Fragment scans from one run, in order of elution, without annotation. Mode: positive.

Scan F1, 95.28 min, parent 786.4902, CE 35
669.5507 100
668.6055 48
769.3663 45
751.3657 32
628.4761 20
768.3685 12
546.4123 7
726.4702 5
627.3381 4
545.3119 4
743.5692 4
646.4750 4
671.4768 3

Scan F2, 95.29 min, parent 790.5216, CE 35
773.2535 100
655.5024 45
755.3909 41
673.4335 33
654.5872 19
632.7045 9
532.3805 8
614.4431 6
737.6215 4
649.9315 4
374.4581 3
657.7298 3
718.8177 3

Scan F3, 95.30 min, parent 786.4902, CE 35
751.8663 100
770.4829 98
670.4332 70
647.6769 65
669.4777 49
565.3054 36
654.3687 31
694.5444 29
611.3029 28
672.3170 28
628.3986 27
684.4233 22
752.6031 20
603.7518 17

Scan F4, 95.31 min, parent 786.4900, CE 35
669.5698 100
668.6302 47
769.4581 35
751.5693 19
628.2494 18
768.4129 8
750.4694 6
546.4984 6
645.6198 5
610.3301 5
726.3161 4
646.4322 4
545.6058 3

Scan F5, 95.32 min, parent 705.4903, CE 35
353.3920 100
687.4984 92
409.4239 67
604.9658 37
547.4206 32
686.7534 18
673.6783 14
688.5396 10
564.4074 9
336.1777 9
594.0140 8
431.0993 8
599.5634 7
354.4077 6

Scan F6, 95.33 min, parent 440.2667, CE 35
422.2689 100
281.1552 27
328.3339 24
326.3435 21
381.9955 21
340.2007 18
267.3112 18
423.2025 16
171.0254 15
372.7829 14
320.9952 14
337.0544 14
390.8613 12
250.0648 12

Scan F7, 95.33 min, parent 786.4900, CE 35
770.4344 100
670.5485 76
669.4400 63
752.4479 46
629.2918 45
769.4772 42
668.4186 22
654.5242 19
694.3776 18
603.5534 15
751.4996 15
647.4751 14
734.4139 11
726.6531 11

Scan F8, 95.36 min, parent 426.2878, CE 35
408.2518 100
397.9948 23
385.3783 22
407.4346 19
395.2821 18
409.3968 17
281.1558 13
372.7037 13
357.3718 13
269.9850 12
299.0556 10
394.2532 8
365.3223 8
416.2751 8

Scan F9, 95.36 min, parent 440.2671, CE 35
277.0645 100
258.9061 64
403.0653 58
135.0572 49
166.9596 47
387.0556 42
422.0490 41
346.2721 32
187.1323 32
380.3343 32
278.8223 32
355.1876 26
421.2012 25
405.2182 22

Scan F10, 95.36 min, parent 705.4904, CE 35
409.4215 100
353.2696 37
632.1533 26
670.4501 24
547.7070 19
631.3472 19
688.6706 18
687.6181 15
589.3633 14
531.2298 10
638.4017 9
664.1297 8
452.7075 6
327.3524 4

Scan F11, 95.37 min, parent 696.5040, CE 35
679.6431 100
661.7789 40
487.3367 35
358.4438 27
431.5167 25
615.6355 23
441.2004 22
629.5916 21
544.5665 19
680.5814 16
678.4096 16
603.1976 15
665.2664 14
664.2964 13

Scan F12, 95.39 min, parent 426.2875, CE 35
408.0961 100
281.2393 13
409.0204 12
339.2937 12
395.3705 11
357.0684 9
385.0667 9
372.2994 8
120.9848 6
342.1487 6
392.1484 6
284.1045 6
239.0793 5
342.9496 5

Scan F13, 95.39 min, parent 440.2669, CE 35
422.3392 100
387.0309 29
353.2048 25
216.9447 22
423.2820 21
403.9328 21
409.0894 21
255.2867 18
283.1210 15
227.0444 15
399.0915 12
281.0580 11
158.9278 11
219.1594 10

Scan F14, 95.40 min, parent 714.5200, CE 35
696.2587 100
579.2809 90
629.4885 79
661.4625 70
517.3877 68
654.5704 64
501.4589 48
585.7507 38
599.8500 35
447.9509 34
645.0121 32
527.3325 30
418.4714 27
671.7289 26

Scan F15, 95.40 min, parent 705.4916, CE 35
409.2997 100
353.3780 76
687.8321 29
547.5261 18
687.0724 17
604.4296 11
703.6260 8
410.3765 8
605.4316 7
647.6658 7
655.5300 7
644.3572 6
508.0975 6
374.4065 6

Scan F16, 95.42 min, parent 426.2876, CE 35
408.0193 100
409.0755 21
339.3045 20
397.3003 16
252.1932 12
357.4188 8
153.0144 8
356.2337 8
239.0597 7
338.3933 7
211.1079 7
256.1646 6
293.2520 6
381.2185 6

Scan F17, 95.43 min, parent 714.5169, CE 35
647.5325 100
539.2928 47
561.3713 40
507.3218 38
661.1447 38
649.6190 31
640.5569 30
676.2179 30
665.5556 28
225.0116 24
646.1914 24
443.3753 23
670.9479 22
672.6666 22

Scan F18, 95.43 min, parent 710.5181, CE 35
545.4678 100
643.4700 98
625.6974 62
625.0829 44
692.5667 39
543.4729 34
661.4655 32
519.3867 26
505.4849 24
485.3239 21
527.6556 18
675.0010 15
561.4009 14
525.1105 13

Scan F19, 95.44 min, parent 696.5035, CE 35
679.2571 100
681.5455 47
583.3434 43
680.0308 43
415.2642 40
680.7410 39
425.4622 36
521.2222 27
511.5822 18
666.2921 18
371.0101 17
391.3732 15
652.0196 11

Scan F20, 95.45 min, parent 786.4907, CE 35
668.4521 100
768.4006 42
750.4041 17
627.5067 11
645.2919 7
725.3730 7
545.3697 6
767.7587 4
609.5008 4

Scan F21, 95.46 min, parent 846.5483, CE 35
828.6003 100
646.5098 73
746.5631 47
728.4824 42
714.4866 16
745.9310 15
827.7819 14
706.4576 12
792.0565 11
606.3358 11
810.2202 8
605.3917 6
810.8886 6
688.5556 6

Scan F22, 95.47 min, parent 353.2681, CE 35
261.1913 100
335.3671 55
243.2541 33
279.2378 13
263.1981 12
311.3604 7
163.0801 5
156.9376 5
156.0612 4
245.1912 4
179.0607 4
177.1961 3
159.0577 3
146.9659 3

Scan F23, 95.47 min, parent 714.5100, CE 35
579.3637 100
596.8362 90
489.1672 85
696.5755 64
643.5699 57
567.5627 42
695.8876 41
668.3544 39
647.4044 36
679.3384 35
543.4080 32
275.3261 31
539.1845 29
678.4489 28

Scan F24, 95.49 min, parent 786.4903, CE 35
668.4401 100
768.4636 38
750.5844 23
627.5237 11
725.2269 6
645.4612 5
545.3911 4
505.3943 4
767.7607 4
351.3701 4

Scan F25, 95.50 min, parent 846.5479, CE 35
828.5048 100
746.3867 73
714.4528 64
646.4901 45
728.5292 24
810.6033 23
606.7670 12
706.7073 11
447.9271 8
809.9382 7
710.5447 7
631.9180 6
534.4134 5
732.6685 5

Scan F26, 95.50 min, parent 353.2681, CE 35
261.2810 100
335.1975 51
279.0910 13
312.0988 11
245.2939 10
262.8749 6
294.9595 4
161.0556 4
173.1693 3

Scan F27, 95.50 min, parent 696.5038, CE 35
679.5404 100
661.7108 38
665.6417 30
599.3437 27
644.3543 22
680.5590 15
634.4024 14
544.4337 14
525.5502 14
645.0636 14
623.1794 13
637.4138 13
654.4388 12
638.5460 12

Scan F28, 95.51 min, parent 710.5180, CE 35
625.5052 100
643.5156 87
545.3879 69
561.2756 56
531.4819 42
543.5007 34
521.5444 33
674.8260 31
525.4824 29
692.6025 27
661.6085 27
505.1935 23
675.5767 19
563.3812 19

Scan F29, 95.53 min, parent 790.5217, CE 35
772.3558 100
654.4564 71
754.3415 57
672.4350 34
631.3758 18
531.4825 12
613.5983 11
736.5854 8
649.4658 4
671.7234 4
771.2023 4

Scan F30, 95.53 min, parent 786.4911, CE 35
668.5239 100
768.2941 65
750.5030 33
627.3976 15
545.3322 8
725.5179 8
645.3748 6
686.3162 4
505.2398 3
628.4500 3
609.6282 3

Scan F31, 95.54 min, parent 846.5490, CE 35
828.5792 100
746.4874 98
646.5022 64
728.4509 31
714.5087 16
535.2726 16
810.2324 13
490.2748 12
447.8432 10
401.0947 10
551.3550 9
688.7485 9
687.4761 8
566.3670 8

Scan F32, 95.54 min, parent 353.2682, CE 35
261.2448 100
335.2407 41
243.1338 26
279.2473 10
263.1815 9
159.0477 5
173.0757 4
317.3312 4
162.8925 4

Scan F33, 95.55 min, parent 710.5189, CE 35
543.4653 100
545.2991 66
643.5590 63
625.5136 55
661.4150 30
692.6043 22
505.4934 21
561.3747 19
675.4218 18
585.3770 17
365.2708 15
423.5050 13
665.3976 13
531.5319 10

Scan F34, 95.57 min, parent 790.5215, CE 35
772.2787 100
754.2700 89
654.5473 85
672.3731 39
631.5141 17
772.9693 15
614.5797 9
613.4973 9
736.5554 6
741.4832 6
754.9559 5
531.2718 5
605.6010 5
730.8461 4

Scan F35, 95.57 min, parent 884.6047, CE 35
836.7925 100
800.8356 90
801.8887 79
715.6392 76
823.0140 75
404.0891 71
868.6434 70
867.8638 53
710.5811 39
791.1953 38
552.4078 35
826.3519 32
851.5216 31
556.3746 30

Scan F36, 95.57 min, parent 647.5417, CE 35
629.6342 100
367.4088 42
611.5581 28
573.6192 12
630.8052 9
261.2325 9
591.5767 9
612.3243 7
507.5496 7
559.5690 7
598.4105 6
395.2850 5
349.3466 5
515.5258 5

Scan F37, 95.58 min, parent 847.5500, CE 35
707.6854 100
747.7408 83
829.5607 81
646.4201 44
729.4618 40
553.3885 36
647.4773 36
746.9653 23
568.5468 22
728.4523 22
714.5112 21
810.6970 21
688.4633 17
828.9037 17

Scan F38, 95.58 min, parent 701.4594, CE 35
683.2773 100
351.3464 62
545.4190 53
317.3861 49
631.5571 48
373.3396 48
684.2886 45
603.4915 38
601.3994 37
389.2530 36
585.5582 36
407.3522 34
615.2711 18
322.2606 17

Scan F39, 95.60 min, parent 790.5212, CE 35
772.3207 100
654.5084 67
754.4264 66
672.3716 32
631.4256 16
613.6132 9
736.3858 7
531.4040 5
773.3325 5
649.3991 4

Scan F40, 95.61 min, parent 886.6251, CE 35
827.3729 100
714.7970 74
705.9205 67
638.4091 64
815.5158 60
558.2961 50
787.5565 50
511.4993 49
367.1998 48
809.9734 43
699.4639 43
574.2881 42
814.7388 35
765.3783 32

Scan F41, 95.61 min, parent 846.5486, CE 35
829.3694 100
746.6396 68
747.5174 64
828.5673 63
647.4673 56
728.7059 52
646.2752 46
535.3294 38
810.4667 33
811.4465 25
686.4914 22
591.4393 19
425.4640 16
248.9479 13

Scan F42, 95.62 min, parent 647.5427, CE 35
629.5810 100
367.3845 18
317.3026 15
611.3514 15
369.4572 10
573.5665 9
193.1631 7
351.2088 6
528.8149 6
591.6318 5
310.9534 4
423.4309 4
598.4450 3
395.4474 3

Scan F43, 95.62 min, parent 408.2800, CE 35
390.0001 100
341.1420 23
359.2936 19
287.0456 15
343.3752 13
391.3673 12
354.9934 11
313.1087 11
252.1494 9
246.9894 8
238.0922 8
372.4058 7
208.9702 7
399.1969 7

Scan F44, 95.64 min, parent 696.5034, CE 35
271.1943 100
272.0767 46
665.5006 20
545.6187 15
664.4350 14
678.4260 13
677.6093 11
543.3041 10
660.3209 9
608.5469 8
643.5826 7
679.0360 5
661.0797 5
663.3890 5

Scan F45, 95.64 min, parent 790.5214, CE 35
773.4490 100
655.5926 83
755.3720 56
772.6403 37
673.3318 30
754.7719 23
654.5706 22
632.6790 16
774.5117 12
737.5170 12
672.3350 12
532.5881 10
606.7642 7
631.7226 5

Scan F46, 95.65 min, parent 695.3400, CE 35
271.1556 100
663.3017 70
664.3719 22
677.3661 13
645.4734 8
651.1868 5
215.0291 5
607.5762 4
659.2736 4
533.6467 3

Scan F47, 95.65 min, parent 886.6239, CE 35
577.6801 100
631.5003 95
452.4028 82
709.5946 80
827.5157 74
613.4615 68
871.6467 64
868.6760 59
576.4900 45
718.6719 43
438.0977 43
679.3094 34
756.5491 33
837.0295 30

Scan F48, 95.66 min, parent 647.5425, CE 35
629.5560 100
367.2867 25
573.6395 19
369.2048 13
263.2080 9
611.5474 9
395.3516 8
590.9213 8
603.5626 5
323.2828 5
631.2573 5
475.4528 5
317.3489 4
515.5959 4

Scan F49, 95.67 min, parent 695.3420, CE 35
271.0742 100
663.3536 66
664.4100 18
677.3466 11
659.3395 7
607.4303 4

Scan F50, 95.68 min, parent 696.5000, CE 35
271.1375 100
272.1661 56
665.3620 23
543.5596 14
664.4183 10
678.1780 9
549.4150 7
534.5424 6
648.7270 6
390.2810 6
660.5655 5
215.1335 5
679.3033 4
529.5709 4

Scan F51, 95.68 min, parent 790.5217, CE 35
773.4045 100
755.4391 64
772.5659 38
655.4797 36
673.3916 29
654.4586 26
632.4023 22
754.3837 22
672.4048 21
614.4836 13
774.4489 11
745.2899 11
631.3740 6
532.6306 6

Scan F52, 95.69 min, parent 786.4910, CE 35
669.5771 100
769.5264 83
668.4391 43
751.2971 31
646.6365 18
768.3377 18
628.4268 17
627.5938 12
526.6497 8
629.2754 8
725.4997 6
546.4977 6
644.0594 6
505.4332 5

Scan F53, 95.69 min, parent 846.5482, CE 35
829.4228 100
746.5454 86
747.4432 69
828.5612 59
647.4294 36
729.4445 29
646.3853 26
728.5622 25
606.5624 25
535.3316 13
830.2097 12
706.5125 10
577.3303 10
712.7460 10

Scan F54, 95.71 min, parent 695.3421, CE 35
271.0765 100
663.3566 44
677.4724 13
664.3443 10
607.4813 5
659.3063 4
215.0542 4
533.4388 4
433.2477 3

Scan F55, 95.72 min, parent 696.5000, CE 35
271.1580 100
665.4443 29
272.1990 28
545.7430 17
532.9265 10
372.1650 9
664.8333 7
561.2086 7
678.7529 6
543.7011 5
525.6418 4
307.9753 4
344.3547 4
660.3091 4

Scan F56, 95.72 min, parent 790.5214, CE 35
773.4095 100
655.5252 45
755.4252 36
754.7908 30
772.6468 29
673.3839 22
654.2924 21
672.4846 17
632.7103 15
737.1371 7
531.6585 6
613.9158 4
774.3000 4
599.3422 4

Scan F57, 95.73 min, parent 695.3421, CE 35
271.0745 100
664.3001 27
272.0883 22
677.3991 11
678.4227 11
533.4731 7
215.1313 5
243.1049 5
608.3522 5

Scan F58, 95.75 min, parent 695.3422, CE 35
271.0873 100
272.1365 22
664.3460 22
665.4785 7
678.5215 6
677.4782 6
253.0948 6
659.4378 4
533.4941 4

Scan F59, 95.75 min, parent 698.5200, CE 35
600.5620 100
587.6382 80
563.5209 64
585.5139 59
271.7270 55
662.3181 52
274.3029 51
538.4538 51
681.7908 49
643.3527 45
656.6679 45
527.5237 38
333.2549 33
631.2955 33

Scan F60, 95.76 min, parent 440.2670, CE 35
422.1880 100
421.4341 73
405.2562 44
373.2128 23
387.0049 21
423.3223 15
340.2761 15
353.3320 12
263.3038 12
356.8810 12
371.2444 10
335.2078 10
393.9472 9
259.0153 9

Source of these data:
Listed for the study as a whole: food metagenome, blank sample
Instrument: LTQ-FT (Thermo Fisher Scientific)
Sample: organism: food metagenome; food: Tofu
Data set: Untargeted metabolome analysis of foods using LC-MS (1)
